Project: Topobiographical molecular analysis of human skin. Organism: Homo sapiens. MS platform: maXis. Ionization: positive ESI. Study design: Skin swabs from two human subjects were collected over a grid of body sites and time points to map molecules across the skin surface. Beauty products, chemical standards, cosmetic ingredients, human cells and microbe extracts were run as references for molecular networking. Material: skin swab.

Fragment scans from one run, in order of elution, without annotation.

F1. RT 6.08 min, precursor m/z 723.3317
105.035(2)
150.091(2)
163.075(3)
184.065(2)
230.060(2)
289.176(2)
365.140(2)
378.707(2)
381.109(100)
382.111(25)
383.112(15)
384.106(5)
555.285(3)
721.448(2)

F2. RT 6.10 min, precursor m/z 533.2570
105.034(8)
160.992(1)
163.075(8)
179.001(1)
301.108(2)
319.049(1)
362.127(100)
363.130(13)
364.126(2)
381.100(6)
399.112(7)
503.139(9)
504.141(3)
521.148(2)

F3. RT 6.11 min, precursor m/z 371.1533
104.985(7)
105.033(67)
116.985(9)
125.089(6)
163.074(100)
164.079(14)
176.116(6)
177.090(9)
283.269(9)
309.097(10)
310.100(10)
353.266(13)
369.112(12)
369.355(13)

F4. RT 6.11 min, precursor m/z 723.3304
107.088(3)
109.101(3)
155.101(3)
163.078(4)
179.078(3)
365.132(5)
366.145(3)
375.125(3)
376.177(3)
379.147(8)
380.154(3)
381.110(100)
382.113(30)
383.109(13)

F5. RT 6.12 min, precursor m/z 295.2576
133.099(14)
135.115(12)
147.117(9)
151.111(38)
153.098(8)
163.112(9)
175.152(12)
207.136(17)
221.157(9)
231.212(12)
241.199(9)
259.206(17)
277.215(100)
278.220(18)

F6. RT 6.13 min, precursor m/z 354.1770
105.034(98)
105.052(19)
106.034(20)
124.075(20)
163.076(100)
181.027(35)
210.159(21)
279.106(20)
282.107(19)
285.057(19)
293.120(41)
294.111(25)
319.701(24)
345.138(25)

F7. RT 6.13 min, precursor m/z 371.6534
105.034(100)
106.037(24)
163.075(98)
164.078(22)
196.975(11)
255.009(6)
293.034(11)
295.049(6)
309.092(13)
310.096(9)
319.067(7)
335.299(9)
369.117(17)
370.113(95)

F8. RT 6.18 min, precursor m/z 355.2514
107.070(100)
108.074(10)
136.116(8)
156.148(8)
157.129(9)
169.025(8)
187.024(18)
213.211(8)
241.042(8)
303.238(8)
321.245(8)
336.173(8)
336.253(8)
338.159(10)

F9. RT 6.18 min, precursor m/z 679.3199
117.067(3)
160.116(2)
223.132(3)
314.190(2)
337.105(55)
338.107(11)
338.210(3)
339.112(7)
351.167(3)
365.136(100)
366.137(27)
367.136(6)
387.080(3)
677.425(5)

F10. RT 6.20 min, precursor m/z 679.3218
167.068(3)
168.106(3)
204.070(4)
246.075(3)
255.210(3)
265.096(3)
337.106(39)
337.207(3)
338.107(14)
365.136(100)
366.139(24)
367.142(3)
660.411(4)
677.394(4)

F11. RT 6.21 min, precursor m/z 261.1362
105.065(43)
123.118(49)
125.100(49)
141.121(39)
161.139(47)
179.177(41)
201.110(49)
213.138(39)
219.207(41)
239.092(45)
244.235(45)
245.224(100)
259.090(45)
259.160(65)

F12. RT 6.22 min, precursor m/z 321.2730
151.160(61)
159.114(52)
163.010(52)
185.153(55)
195.099(57)
221.119(52)
245.237(59)
263.243(100)
276.102(68)
281.247(89)
297.061(68)
307.207(68)
311.208(55)
312.149(57)

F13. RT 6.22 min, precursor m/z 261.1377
105.073(24)
109.099(23)
110.107(30)
119.092(23)
123.124(33)
137.095(26)
151.145(22)
153.163(27)
175.143(23)
227.111(28)
227.135(25)
243.136(25)
245.225(100)
259.115(42)

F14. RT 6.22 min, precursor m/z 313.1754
89.023(6)
91.056(29)
105.033(25)
149.023(83)
149.060(100)
150.028(16)
150.061(20)
179.147(6)
179.177(7)
198.135(6)
205.079(10)
271.206(7)
273.182(6)
291.183(7)

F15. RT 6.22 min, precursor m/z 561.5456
95.087(86)
97.032(74)
131.086(77)
149.023(86)
149.128(74)
157.071(80)
195.143(94)
261.229(74)
277.213(89)
283.157(80)
417.714(77)
419.240(74)
515.343(74)
543.473(100)

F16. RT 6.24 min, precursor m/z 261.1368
105.068(59)
121.097(100)
134.053(59)
136.121(51)
170.907(54)
177.123(51)
203.179(51)
217.084(67)
218.945(56)
235.057(49)
245.220(67)
253.019(56)
253.076(72)
259.113(38)

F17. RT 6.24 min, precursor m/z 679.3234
105.068(4)
151.042(4)
163.075(4)
283.093(4)
319.200(5)
337.107(48)
338.109(14)
339.106(5)
365.136(100)
366.138(34)
367.141(5)
381.127(4)
516.065(4)
677.414(4)

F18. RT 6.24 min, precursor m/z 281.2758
93.068(7)
121.026(13)
121.044(7)
121.099(7)
131.086(7)
138.999(7)
149.022(100)
150.027(9)
151.029(11)
153.130(7)
163.147(10)
205.193(7)
263.196(7)
263.230(8)

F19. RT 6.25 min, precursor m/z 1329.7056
261.159(43)
407.271(44)
587.334(44)
648.356(46)
849.405(43)
1029.470(59)
1149.500(70)
1150.518(43)
1151.518(47)
1209.522(100)
1210.521(86)
1211.526(58)
1269.536(86)
1270.558(58)

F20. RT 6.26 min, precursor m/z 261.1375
95.093(75)
109.099(75)
121.099(75)
123.115(100)
127.107(86)
165.088(75)
171.065(93)
179.181(82)
209.157(75)
225.143(89)
226.147(75)
239.131(100)
245.221(79)
259.096(75)

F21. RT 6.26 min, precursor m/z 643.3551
108.086(4)
149.057(4)
149.106(4)
158.004(4)
167.104(4)
301.140(5)
343.223(6)
365.135(100)
365.279(7)
366.138(28)
367.137(10)
496.307(4)
583.359(4)
641.429(4)

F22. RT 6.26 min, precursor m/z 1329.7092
219.116(32)
273.159(34)
429.228(30)
468.311(42)
969.473(40)
1089.488(31)
1149.506(67)
1150.501(34)
1151.524(33)
1209.542(100)
1269.559(67)
1270.547(59)
1325.658(45)
1327.629(38)

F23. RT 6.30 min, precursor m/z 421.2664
112.083(2)
115.015(2)
141.113(2)
160.108(2)
196.105(2)
204.974(2)
228.049(2)
254.134(2)
273.087(2)
289.209(2)
341.265(100)
342.269(22)
396.208(3)
398.110(2)

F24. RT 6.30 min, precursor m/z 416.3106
123.082(5)
141.115(6)
151.097(18)
152.102(7)
165.085(4)
213.211(5)
257.248(7)
319.284(100)
320.286(12)
321.298(10)
323.134(4)
396.252(5)
398.401(12)
414.146(7)

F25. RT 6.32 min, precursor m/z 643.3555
134.108(6)
149.057(10)
163.081(6)
255.098(6)
287.193(6)
317.205(8)
319.222(6)
349.183(9)
363.252(6)
365.136(100)
366.141(14)
367.137(10)
517.430(7)
641.406(6)

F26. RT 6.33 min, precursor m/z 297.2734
95.085(21)
107.086(22)
109.100(30)
123.118(26)
155.140(21)
169.122(100)
191.143(21)
209.156(18)
223.164(18)
251.235(26)
261.219(20)
277.214(39)
279.232(98)
280.231(25)

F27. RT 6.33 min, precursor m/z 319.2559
97.992(30)
107.039(37)
121.101(29)
128.060(37)
149.067(46)
179.073(36)
219.139(30)
254.121(33)
275.199(26)
283.271(29)
301.181(27)
305.242(29)
308.017(34)
317.208(100)

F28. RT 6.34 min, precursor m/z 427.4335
89.059(3)
106.074(3)
109.101(3)
145.050(3)
145.105(4)
176.116(3)
177.107(3)
283.174(3)
324.325(100)
325.329(26)
326.331(7)
408.307(3)
412.339(3)
425.185(3)

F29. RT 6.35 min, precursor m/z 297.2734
95.086(14)
109.101(19)
123.117(33)
127.112(42)
135.116(14)
153.128(14)
155.142(14)
169.122(100)
170.124(22)
195.140(15)
251.239(15)
261.221(15)
279.232(78)
280.235(24)

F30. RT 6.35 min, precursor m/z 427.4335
104.048(2)
159.119(3)
169.993(3)
238.189(3)
239.153(2)
240.172(2)
271.175(3)
324.325(100)
325.331(26)
326.330(8)
352.181(3)
369.161(3)
374.155(3)
424.164(3)

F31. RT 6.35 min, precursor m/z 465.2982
154.095(5)
168.111(5)
213.118(4)
242.913(4)
298.235(4)
311.208(4)
363.301(4)
365.316(13)
385.292(100)
386.298(24)
449.326(5)
455.292(4)
463.299(5)
465.293(6)

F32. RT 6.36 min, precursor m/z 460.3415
144.082(5)
180.157(5)
195.125(11)
227.129(5)
290.213(5)
297.991(5)
309.159(5)
311.198(5)
363.309(100)
364.311(17)
365.318(13)
370.166(8)
380.338(13)
389.223(5)

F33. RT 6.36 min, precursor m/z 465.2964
102.072(3)
134.089(3)
155.093(3)
163.109(3)
175.099(3)
186.120(4)
209.114(3)
299.180(3)
323.237(4)
364.308(4)
385.292(100)
386.294(27)
403.253(3)
463.300(16)

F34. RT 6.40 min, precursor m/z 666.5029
98.852(3)
111.044(3)
124.999(19)
166.063(3)
180.892(3)
184.074(100)
185.073(9)
217.148(5)
319.225(3)
365.131(3)
371.233(3)
427.265(3)
477.656(3)
660.457(4)

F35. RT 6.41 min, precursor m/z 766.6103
86.037(75)
107.084(75)
119.051(69)
133.089(100)
140.034(69)
148.115(78)
163.076(69)
169.095(69)
177.115(75)
179.092(81)
423.890(75)
749.503(92)
763.464(75)
764.476(92)

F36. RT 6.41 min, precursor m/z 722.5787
91.055(16)
145.072(11)
177.115(15)
182.127(10)
221.143(11)
235.136(13)
247.213(16)
291.233(16)
295.692(10)
328.164(10)
365.139(67)
379.152(100)
380.153(31)
705.480(21)

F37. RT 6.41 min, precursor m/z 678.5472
121.101(7)
133.085(7)
175.080(5)
337.105(46)
338.105(12)
365.135(100)
366.139(18)
367.134(8)
380.157(6)
381.165(5)
500.796(5)
661.445(14)
662.453(9)
663.425(8)

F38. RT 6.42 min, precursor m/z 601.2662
98.980(16)
113.060(16)
227.165(18)
261.113(49)
267.153(17)
273.143(20)
365.138(100)
366.140(26)
409.305(18)
415.264(22)
502.800(32)
513.296(19)
593.911(26)
599.421(17)

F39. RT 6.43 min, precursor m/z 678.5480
121.063(6)
149.062(7)
163.074(5)
179.007(5)
335.258(5)
337.106(40)
338.103(11)
344.159(6)
365.135(100)
366.139(11)
367.137(5)
379.149(7)
661.451(22)
675.385(5)

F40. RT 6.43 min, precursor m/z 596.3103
105.032(56)
111.123(11)
149.058(100)
163.076(65)
193.086(30)
194.089(15)
298.754(11)
341.101(44)
342.110(21)
369.132(16)
399.140(11)
509.275(15)
510.278(13)
593.364(11)

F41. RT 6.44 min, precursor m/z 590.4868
119.046(17)
121.061(20)
122.070(19)
135.081(17)
143.084(19)
279.821(17)
291.229(42)
447.254(21)
502.812(18)
509.265(23)
573.400(100)
574.404(86)
575.395(19)
588.382(22)

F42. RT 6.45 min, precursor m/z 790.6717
133.084(52)
135.079(59)
165.126(59)
272.270(52)
333.215(59)
353.208(61)
391.194(66)
416.861(59)
446.275(66)
457.182(52)
632.737(57)
773.559(100)
773.613(75)
788.570(75)

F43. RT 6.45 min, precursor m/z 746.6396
106.078(29)
107.090(34)
143.076(28)
167.110(27)
177.115(29)
183.206(31)
208.097(28)
291.156(29)
424.254(28)
492.505(29)
729.537(54)
730.531(52)
731.521(34)
744.543(100)

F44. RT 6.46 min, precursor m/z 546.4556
133.087(10)
177.110(9)
209.111(8)
221.136(8)
227.127(8)
291.234(10)
335.258(8)
337.105(32)
338.107(15)
403.233(25)
404.238(14)
451.325(9)
529.372(100)
530.378(26)

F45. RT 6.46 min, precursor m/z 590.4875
93.070(11)
119.087(11)
133.089(12)
177.114(29)
221.134(13)
243.148(20)
291.231(32)
335.185(11)
335.255(14)
365.137(14)
547.356(12)
562.373(11)
573.398(100)
574.403(30)

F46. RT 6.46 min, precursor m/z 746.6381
135.118(22)
182.108(25)
227.246(24)
231.123(21)
265.177(22)
271.267(22)
299.252(22)
328.218(23)
397.245(40)
609.311(23)
729.533(50)
730.559(25)
732.355(26)
744.547(100)

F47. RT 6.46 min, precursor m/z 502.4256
133.086(12)
165.092(10)
177.113(18)
239.149(14)
247.208(11)
291.233(13)
359.207(54)
360.209(17)
407.336(100)
408.337(20)
424.364(47)
425.367(13)
485.348(68)
486.354(35)

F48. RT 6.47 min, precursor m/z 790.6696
117.072(38)
161.088(38)
175.103(34)
229.002(37)
275.161(34)
376.150(37)
397.869(37)
461.230(43)
461.260(37)
475.264(51)
586.948(37)
757.425(37)
773.574(56)
788.581(100)

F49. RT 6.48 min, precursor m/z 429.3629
131.081(66)
133.086(100)
149.057(61)
182.124(61)
187.030(66)
221.137(71)
265.265(61)
285.185(61)
301.692(63)
309.100(61)
311.298(71)
333.324(82)
383.034(68)
427.353(87)

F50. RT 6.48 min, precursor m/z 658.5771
133.092(23)
177.113(22)
221.143(27)
363.244(19)
365.136(100)
366.136(24)
451.320(20)
453.342(19)
459.283(23)
537.329(22)
639.464(27)
641.486(54)
656.445(22)
656.498(32)

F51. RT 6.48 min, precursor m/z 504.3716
133.087(22)
163.076(11)
165.091(10)
177.106(10)
265.163(11)
291.231(15)
359.204(23)
407.336(100)
408.338(20)
424.361(22)
485.349(41)
486.347(26)
498.865(10)
502.371(19)

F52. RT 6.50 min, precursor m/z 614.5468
133.085(49)
177.117(40)
183.210(16)
265.169(28)
309.093(18)
319.227(19)
337.100(18)
337.231(17)
415.257(20)
416.253(17)
595.449(18)
597.454(82)
598.462(38)
612.465(100)

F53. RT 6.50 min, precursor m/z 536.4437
133.088(38)
177.115(47)
245.137(40)
261.107(37)
437.270(35)
521.357(35)
527.873(100)
528.374(65)
528.884(40)
530.357(27)
530.853(49)
531.355(28)
534.339(38)
534.841(43)

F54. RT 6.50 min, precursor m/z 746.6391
125.846(12)
133.086(13)
227.127(19)
258.281(11)
306.285(11)
315.293(23)
383.158(14)
483.370(100)
484.370(39)
722.632(12)
729.533(21)
730.536(13)
736.434(11)
744.546(45)

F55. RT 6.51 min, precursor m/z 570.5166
133.085(27)
135.085(16)
177.112(21)
221.139(36)
233.068(22)
243.160(24)
271.259(16)
337.101(18)
371.231(33)
490.314(17)
551.415(26)
553.429(100)
554.436(36)
568.435(38)

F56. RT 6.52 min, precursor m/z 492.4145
133.087(16)
342.774(12)
384.237(17)
475.326(10)
483.850(100)
484.350(36)
484.847(30)
486.326(38)
486.833(16)
487.334(10)
489.360(13)
489.830(10)
490.310(24)
490.815(20)

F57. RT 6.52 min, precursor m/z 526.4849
133.086(24)
177.113(33)
221.138(13)
227.133(18)
245.138(29)
271.261(16)
327.202(30)
337.270(14)
465.385(14)
507.383(35)
509.342(13)
509.404(100)
510.406(36)
524.414(20)

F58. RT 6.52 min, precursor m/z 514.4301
133.088(22)
214.185(16)
237.177(16)
414.774(23)
415.265(24)
497.348(16)
497.854(19)
505.862(100)
506.370(63)
506.866(19)
508.336(36)
508.842(28)
512.325(21)
512.822(18)

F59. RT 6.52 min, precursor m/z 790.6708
121.105(45)
205.154(26)
229.249(30)
295.685(27)
315.290(35)
333.215(26)
337.187(26)
503.348(27)
721.066(27)
730.760(27)
773.565(100)
774.569(39)
775.572(28)
788.588(54)

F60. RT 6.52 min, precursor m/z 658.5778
133.087(53)
135.088(22)
135.104(25)
177.110(38)
243.156(26)
309.188(20)
318.217(20)
398.249(36)
453.326(21)
459.273(23)
639.464(31)
641.484(100)
642.488(44)
656.494(58)

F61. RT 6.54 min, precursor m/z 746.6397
133.090(44)
205.145(41)
210.107(31)
227.122(36)
265.150(49)
283.155(69)
315.289(35)
441.265(32)
483.367(40)
504.192(39)
595.354(32)
597.471(32)
729.539(87)
730.539(100)

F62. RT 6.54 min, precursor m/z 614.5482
133.085(61)
145.014(23)
177.111(23)
221.140(25)
227.240(23)
230.150(31)
265.161(24)
271.265(29)
315.287(30)
337.104(30)
595.452(28)
597.455(100)
598.458(51)
612.468(27)

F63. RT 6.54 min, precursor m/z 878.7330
113.149(45)
133.086(100)
150.137(34)
177.116(52)
197.140(34)
219.136(48)
221.131(38)
271.265(44)
507.994(34)
595.941(38)
657.286(38)
861.609(99)
862.610(66)
876.669(42)

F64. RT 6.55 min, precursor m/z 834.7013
133.086(33)
177.116(19)
221.139(34)
265.160(24)
271.268(20)
331.197(24)
358.361(21)
365.131(23)
411.250(17)
427.157(27)
428.167(25)
817.586(100)
818.591(39)
833.140(16)

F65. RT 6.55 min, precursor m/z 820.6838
133.083(50)
177.111(60)
265.164(37)
301.275(28)
333.208(26)
337.207(30)
435.251(23)
485.295(36)
583.446(23)
737.318(26)
803.567(100)
804.574(48)
817.598(70)
818.602(54)

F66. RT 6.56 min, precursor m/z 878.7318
232.124(44)
429.273(46)
550.698(44)
607.363(41)
669.336(44)
700.304(44)
714.870(41)
756.440(41)
767.345(42)
817.574(44)
832.675(42)
861.606(100)
862.619(49)
876.512(51)

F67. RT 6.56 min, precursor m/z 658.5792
133.086(39)
177.112(23)
209.169(16)
221.138(26)
271.261(25)
309.192(17)
337.111(17)
365.136(27)
397.265(16)
459.286(19)
641.484(100)
642.485(50)
643.492(21)
656.492(26)

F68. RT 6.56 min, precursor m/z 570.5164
113.131(24)
133.087(54)
177.110(43)
221.136(45)
243.150(24)
265.167(30)
337.106(38)
365.128(20)
371.233(41)
469.251(22)
553.432(100)
554.434(45)
555.438(33)
568.439(20)

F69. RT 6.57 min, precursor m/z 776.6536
159.121(30)
177.111(79)
213.221(30)
221.139(27)
229.087(25)
338.111(27)
591.354(40)
648.392(27)
759.546(97)
760.549(55)
761.556(29)
773.559(100)
774.439(32)
774.572(64)

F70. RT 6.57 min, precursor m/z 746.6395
113.136(8)
133.088(11)
177.110(20)
179.129(8)
271.264(11)
315.288(14)
406.249(8)
483.373(12)
547.338(10)
714.971(9)
729.538(100)
730.540(32)
731.537(18)
743.513(8)

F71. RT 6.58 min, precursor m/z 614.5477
133.088(14)
177.112(12)
221.136(28)
315.296(10)
327.207(9)
359.318(12)
371.227(8)
415.252(17)
417.255(9)
582.852(11)
596.417(8)
597.457(100)
598.460(23)
612.463(17)

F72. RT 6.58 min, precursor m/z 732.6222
133.086(59)
134.090(15)
177.108(20)
221.137(17)
257.249(14)
301.270(23)
315.285(32)
371.224(15)
547.318(17)
715.519(100)
716.524(43)
717.527(17)
729.536(25)
730.539(15)

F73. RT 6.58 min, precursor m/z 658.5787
133.088(18)
189.046(12)
315.292(16)
365.137(23)
459.282(13)
543.381(14)
561.395(44)
562.398(34)
626.402(13)
639.440(25)
640.432(17)
641.481(100)
642.480(30)
656.397(14)

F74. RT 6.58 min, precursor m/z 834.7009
117.102(24)
125.098(21)
133.086(48)
177.119(22)
359.887(21)
439.329(22)
459.877(20)
465.377(27)
475.312(34)
506.243(20)
817.585(100)
818.590(23)
819.583(49)
827.466(21)

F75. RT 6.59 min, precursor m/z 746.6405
121.099(14)
133.084(24)
177.113(23)
178.108(12)
183.210(12)
221.140(25)
271.262(13)
309.192(13)
315.288(14)
547.331(16)
548.328(13)
729.540(100)
730.535(95)
731.547(16)

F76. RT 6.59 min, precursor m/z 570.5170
117.090(9)
133.086(16)
155.096(10)
177.112(21)
221.135(13)
309.183(10)
315.288(15)
327.204(10)
371.229(41)
372.228(13)
509.402(11)
538.335(13)
553.428(100)
554.436(24)

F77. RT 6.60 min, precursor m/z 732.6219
133.085(83)
183.213(43)
221.138(28)
265.166(28)
301.273(29)
315.285(30)
365.132(30)
397.265(30)
416.064(34)
547.332(47)
715.515(100)
716.528(30)
729.537(90)
730.540(88)

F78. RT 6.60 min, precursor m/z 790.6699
133.087(52)
134.089(31)
177.112(58)
191.087(20)
267.982(22)
277.220(18)
403.345(22)
464.177(18)
473.296(28)
591.357(29)
658.307(19)
685.521(26)
773.565(100)
774.562(38)

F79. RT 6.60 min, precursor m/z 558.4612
133.086(36)
134.088(20)
163.074(27)
164.078(15)
177.112(31)
365.132(16)
459.796(15)
507.368(24)
549.887(100)
550.391(42)
550.895(30)
551.396(15)
552.369(35)
556.444(28)

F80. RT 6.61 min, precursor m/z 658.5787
133.085(29)
177.111(15)
183.208(6)
221.138(6)
265.161(10)
315.289(19)
353.220(9)
421.354(6)
459.283(19)
561.395(12)
641.483(100)
642.487(37)
643.496(13)
656.495(5)

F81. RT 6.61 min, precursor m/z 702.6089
133.085(13)
177.114(25)
265.163(32)
315.290(12)
353.214(11)
365.137(35)
441.259(10)
503.311(22)
587.424(19)
605.423(100)
606.425(34)
685.508(92)
686.513(38)
687.521(17)

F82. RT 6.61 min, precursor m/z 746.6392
133.088(35)
177.112(23)
189.048(12)
315.289(13)
403.333(14)
547.340(16)
548.328(12)
593.386(12)
631.429(13)
649.451(95)
650.453(54)
729.535(100)
730.532(23)
744.424(13)

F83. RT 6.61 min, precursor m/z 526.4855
133.086(32)
177.112(42)
183.210(20)
199.125(23)
221.137(20)
265.160(15)
284.176(12)
309.190(14)
315.283(12)
327.202(47)
353.216(15)
505.806(12)
509.404(100)
510.408(41)

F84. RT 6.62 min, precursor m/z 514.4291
124.082(16)
133.084(13)
271.190(13)
414.760(27)
415.263(12)
417.237(21)
497.348(15)
505.862(100)
506.363(97)
506.863(29)
507.372(14)
508.339(56)
508.843(17)
509.335(16)

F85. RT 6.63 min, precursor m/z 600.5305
133.085(27)
177.110(23)
221.139(20)
257.248(20)
265.161(16)
301.275(12)
309.189(12)
365.133(12)
415.253(23)
583.441(100)
584.446(41)
585.440(11)
594.913(12)
597.452(11)

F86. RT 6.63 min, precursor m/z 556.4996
133.086(24)
177.112(19)
221.138(24)
257.248(15)
258.248(6)
265.165(14)
301.274(8)
371.227(19)
372.230(7)
495.393(7)
539.415(100)
540.417(32)
541.412(8)
554.426(8)

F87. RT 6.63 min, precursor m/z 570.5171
133.084(14)
175.093(3)
177.111(11)
221.138(14)
227.231(6)
265.163(8)
271.262(10)
315.292(4)
371.227(29)
372.234(5)
373.229(4)
465.378(4)
553.431(100)
554.435(34)

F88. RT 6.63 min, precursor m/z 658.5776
133.086(37)
177.114(13)
183.209(10)
271.260(19)
311.211(11)
315.288(19)
353.217(12)
365.139(16)
459.279(40)
460.273(11)
641.484(100)
642.486(61)
655.421(11)
656.500(12)

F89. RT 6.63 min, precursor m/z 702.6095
133.085(39)
163.077(20)
177.112(23)
227.234(19)
309.188(20)
315.293(29)
316.286(13)
365.133(35)
503.298(14)
605.420(31)
606.422(20)
685.510(100)
686.512(68)
687.509(13)

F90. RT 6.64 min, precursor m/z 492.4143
131.071(6)
133.085(15)
177.114(6)
221.138(10)
384.233(7)
384.727(6)
392.748(16)
395.228(23)
483.847(100)
484.350(49)
484.850(21)
485.354(8)
486.326(36)
486.828(19)

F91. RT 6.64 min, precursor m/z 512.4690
133.086(30)
169.195(5)
177.113(19)
213.220(5)
221.138(18)
257.248(15)
265.163(5)
283.175(6)
301.273(11)
327.201(27)
328.206(6)
495.389(100)
496.393(33)
497.399(11)
